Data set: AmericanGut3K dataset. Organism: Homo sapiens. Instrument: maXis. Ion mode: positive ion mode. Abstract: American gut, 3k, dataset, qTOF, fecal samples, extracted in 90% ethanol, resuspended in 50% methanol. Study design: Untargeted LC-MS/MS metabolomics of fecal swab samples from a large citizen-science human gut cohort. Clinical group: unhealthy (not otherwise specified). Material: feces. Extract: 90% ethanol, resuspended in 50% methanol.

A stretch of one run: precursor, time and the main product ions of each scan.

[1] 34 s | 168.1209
mz,intensity
84.9578,10
89.0617,27
104.0284,10
107.0662,6
120.9830,6
125.9869,13
143.9956,19
151.0979,100
164.0370,8

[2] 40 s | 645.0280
mz,intensity
121.0130,59
187.0587,63
333.0851,51
347.9318,73
440.9609,56
451.0366,54
496.0094,100
506.9095,68
560.7786,49
599.8256,49

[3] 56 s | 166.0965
mz,intensity
84.9603,6
110.0362,10
118.9450,6
119.0743,8
120.0566,6
120.0803,100
120.8425,7
121.0845,22
136.9531,6
142.9672,5

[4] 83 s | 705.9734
mz,intensity
80.9513,9
82.9447,9
371.8838,9
411.9005,8
412.8745,11
602.0236,23
609.7319,10
644.0105,100
645.0127,15
660.7750,10

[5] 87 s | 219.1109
mz,intensity
90.0535,11
124.0747,9
147.0127,8
174.1091,9
180.9718,10
184.0993,27
196.9590,9
213.9809,9
217.1046,100
219.1079,66

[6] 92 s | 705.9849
mz,intensity
411.8796,8
435.9871,14
445.0014,11
551.7683,10
616.7298,12
643.9489,12
644.0132,100
645.0064,12
658.1454,11
663.1250,9

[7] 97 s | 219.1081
mz,intensity
134.1034,15
152.9318,17
176.9286,10
180.9312,7
193.0634,11
208.0746,13
217.1023,100

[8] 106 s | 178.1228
mz,intensity
91.0523,10
119.0502,13
125.0034,6
178.1238,100

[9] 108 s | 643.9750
mz,intensity
204.9805,61
247.9726,46
295.0861,45
310.9997,36
455.9938,35
521.9996,26
556.9048,28
570.9509,55
590.0190,30
641.0031,100

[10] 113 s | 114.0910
mz,intensity
90.9455,12
96.0042,7
97.0658,11
100.9439,7
114.0932,100

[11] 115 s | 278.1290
mz,intensity
116.0665,8
136.0694,7
148.9166,12
151.9821,7
177.1126,9
227.8769,7
251.0820,7
259.1153,100
260.1159,7
278.1277,82

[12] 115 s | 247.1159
mz,intensity
103.0308,11
124.0894,11
170.0266,9
182.1522,10
186.9231,9
215.0934,10
219.1003,8
247.1150,100

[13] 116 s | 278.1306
mz,intensity
136.0755,7
162.9115,6
236.1750,6
255.0089,6
259.0255,7
259.1158,100
259.8312,8
260.1215,6
261.1229,8
278.1311,65

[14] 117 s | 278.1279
mz,intensity
136.0637,3
209.0724,3
239.1013,4
245.1352,3
253.9247,4
259.0488,3
259.1145,100
260.1266,6
278.1290,44

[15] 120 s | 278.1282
mz,intensity
95.0836,7
151.1729,7
203.0927,7
243.1363,6
251.0776,7
259.1175,100
259.2469,7
260.1235,16
276.1338,12
278.1301,50

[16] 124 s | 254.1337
mz,intensity
89.0623,28
90.0625,12
103.0377,31
104.0466,15
121.0893,8
133.0849,52
151.0746,8
207.1208,15
222.1036,7
239.1463,100

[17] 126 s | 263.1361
mz,intensity
122.0693,4
261.1310,100
263.1355,24

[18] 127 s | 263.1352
mz,intensity
261.1303,100
263.1366,55

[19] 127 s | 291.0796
mz,intensity
125.1252,5
133.0178,6
161.0630,5
196.0544,6
209.0843,5
231.0826,11
253.0833,5
255.9886,6
289.0233,11
289.0883,100

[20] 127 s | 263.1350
mz,intensity
261.1314,100
263.1358,24

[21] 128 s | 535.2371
mz,intensity
195.0627,10
261.1313,27
297.0942,100
298.0962,14
299.0492,10
315.1080,9
419.9352,9
420.1599,9
456.0722,9
498.9203,11

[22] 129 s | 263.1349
mz,intensity
78.9201,5
87.0476,5
122.0705,23
144.0451,3
207.9746,3
261.1308,100
263.1377,33

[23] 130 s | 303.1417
mz,intensity
110.9744,7
148.0719,7
163.1467,7
174.0214,6
176.9377,6
179.8817,7
200.8349,6
270.0504,7
300.8295,7
303.1412,100

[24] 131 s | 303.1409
mz,intensity
141.1588,3
154.0840,4
175.0912,5
187.1381,5
197.0334,4
206.9635,3
262.8455,3
273.0988,4
274.1006,4
303.1400,100

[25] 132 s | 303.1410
mz,intensity
84.9624,2
220.9800,3
237.0114,3
243.0645,2
255.2118,3
257.0887,4
301.1043,3
301.1669,4
303.1406,100

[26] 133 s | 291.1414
mz,intensity
123.0467,8
136.0770,4
176.9738,5
227.2081,7
250.1124,4
259.1118,43
260.1191,11
273.1209,5
289.2141,4
291.1387,100

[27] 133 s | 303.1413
mz,intensity
95.0855,5
112.0040,5
199.1764,5
217.1066,6
250.9871,6
280.9213,5
285.9073,5
297.0279,8
297.9083,6
303.1398,100

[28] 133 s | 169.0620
mz,intensity
85.9632,5
116.9679,7
121.0490,9
127.0507,6
133.0222,6
133.0898,8
144.9959,6
147.0526,12
160.0555,100
169.0621,12

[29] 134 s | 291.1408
mz,intensity
107.0830,3
140.0686,3
179.2152,3
195.9785,3
204.9398,2
228.0570,4
259.1165,42
266.9183,4
281.3133,3
291.1398,100

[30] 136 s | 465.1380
mz,intensity
93.0705,9
122.0686,6
123.0762,6
219.0671,6
261.0739,8
345.0281,6
365.0291,7
463.1578,13
463.1871,7
465.1345,100

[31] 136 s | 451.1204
mz,intensity
135.1223,11
142.9387,10
213.1233,10
295.9526,10
331.1706,17
349.2241,9
371.1720,10
408.7937,11
449.1958,14
451.1236,100

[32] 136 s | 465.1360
mz,intensity
191.0753,7
195.0613,10
223.8356,6
319.1657,6
321.0517,6
336.9537,7
347.1575,8
405.0462,6
463.1705,23
465.1389,100

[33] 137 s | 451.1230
mz,intensity
131.0195,8
133.0854,8
207.0333,8
243.1162,9
348.1672,9
351.9279,8
354.9246,13
369.1349,8
383.3394,8
451.1195,100

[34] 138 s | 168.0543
mz,intensity
84.9612,15
114.9694,9
122.1085,9
126.0415,12
131.0055,13
139.0520,39
147.0401,13
148.0606,24
149.9980,10
168.0527,100

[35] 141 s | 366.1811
mz,intensity
163.0267,6
189.0504,3
321.1217,20
347.1662,100
348.1384,4
348.1737,11
349.1636,5
350.1628,3
366.1812,41

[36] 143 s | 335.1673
mz,intensity
150.0499,3
156.9612,4
163.0255,4
273.0467,4
275.1050,6
303.1382,53
304.1487,7
319.1321,4
333.1145,54
335.1646,100

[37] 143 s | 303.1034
mz,intensity
95.0858,9
153.0670,12
181.0354,9
213.1205,7
216.0350,8
235.9746,8
259.1086,7
269.0435,8
284.1772,9
303.1037,100

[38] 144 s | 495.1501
mz,intensity
168.1051,9
227.1032,10
292.9387,8
309.1026,7
325.2665,7
337.2109,7
353.1534,11
375.1982,15
493.1266,7
495.1498,100

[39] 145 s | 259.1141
mz,intensity
168.9549,4
181.0881,5
235.8941,3
236.9954,6
259.1122,100

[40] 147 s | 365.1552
mz,intensity
363.1630,100
365.1580,44

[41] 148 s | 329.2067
mz,intensity
89.0597,99
90.0629,6
133.0858,100
134.0897,9
177.1120,44
178.1152,5
221.1385,9
239.1488,9
283.1745,8
327.2013,95

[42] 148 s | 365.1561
mz,intensity
305.1574,13
363.1627,100
365.1596,17

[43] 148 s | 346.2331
mz,intensity
89.0597,40
133.0855,44
134.0894,4
177.1116,17
221.1386,5
283.1734,4
327.2008,100
328.2049,27
329.2077,4
344.2286,6

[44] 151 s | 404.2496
mz,intensity
87.0434,35
89.0619,17
175.0962,31
219.1207,12
245.1347,13
263.1499,15
351.2010,100
386.2336,13
392.6510,14
404.2511,40

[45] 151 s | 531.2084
mz,intensity
103.0411,7
172.9968,7
260.1233,10
298.1334,8
437.2348,100
438.2436,21
451.2137,13
467.2503,10
529.2050,15
531.2128,37

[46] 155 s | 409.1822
mz,intensity
349.1826,5
407.1880,100
409.1846,40

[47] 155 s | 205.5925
mz,intensity
139.0506,28
142.9982,10
145.0167,18
148.0591,18
161.0633,100
163.0287,45
181.0361,21
183.0774,83
189.0400,17
201.7701,10

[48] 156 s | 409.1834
mz,intensity
349.1834,8
407.1888,100
409.1862,19

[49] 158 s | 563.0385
mz,intensity
159.1194,3
271.0296,8
292.9789,3
293.0148,100
294.0169,14
295.0071,3
311.0224,4
481.2629,30
482.2770,4

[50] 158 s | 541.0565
mz,intensity
156.0106,62
157.0137,5
271.0308,100
272.0325,15
273.0284,9

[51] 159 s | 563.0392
mz,intensity
271.0264,4
293.0137,100
294.0157,16
295.0080,8
311.0221,5
481.2643,17
549.2842,4

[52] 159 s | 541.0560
mz,intensity
116.0290,4
156.0118,61
157.0150,4
271.0314,100
272.0335,12
273.0306,7

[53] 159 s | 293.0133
mz,intensity
87.0443,10
97.0693,10
131.0892,6
136.0415,6
184.0449,8
193.1447,14
221.8847,7
243.1357,6
245.9730,8
293.0104,100

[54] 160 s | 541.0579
mz,intensity
156.0110,43
157.0142,6
177.9748,7
271.0307,100
272.0320,14
273.0261,12
459.2897,5

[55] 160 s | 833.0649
mz,intensity
292.9687,4
293.0126,100
294.0147,10
295.0137,11
311.0276,6
485.1284,3
563.0350,17
564.0389,8
565.0463,3
719.9587,3

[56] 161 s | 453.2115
mz,intensity
451.2146,100
453.2096,50

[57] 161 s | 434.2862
mz,intensity
89.0597,27
133.0858,35
177.1118,19
221.1384,7
327.2010,3
371.2272,3
415.2540,100
416.2564,25
417.2589,6
432.2807,33

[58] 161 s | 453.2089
mz,intensity
451.2147,100
453.2101,64

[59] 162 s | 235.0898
mz,intensity
137.0317,10
147.0366,32
152.0582,18
161.0632,28
178.9974,21
182.0607,22
207.0637,12
213.0735,22
221.0786,17
235.0894,100

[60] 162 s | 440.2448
mz,intensity
437.2356,76
438.2389,100
440.2419,3
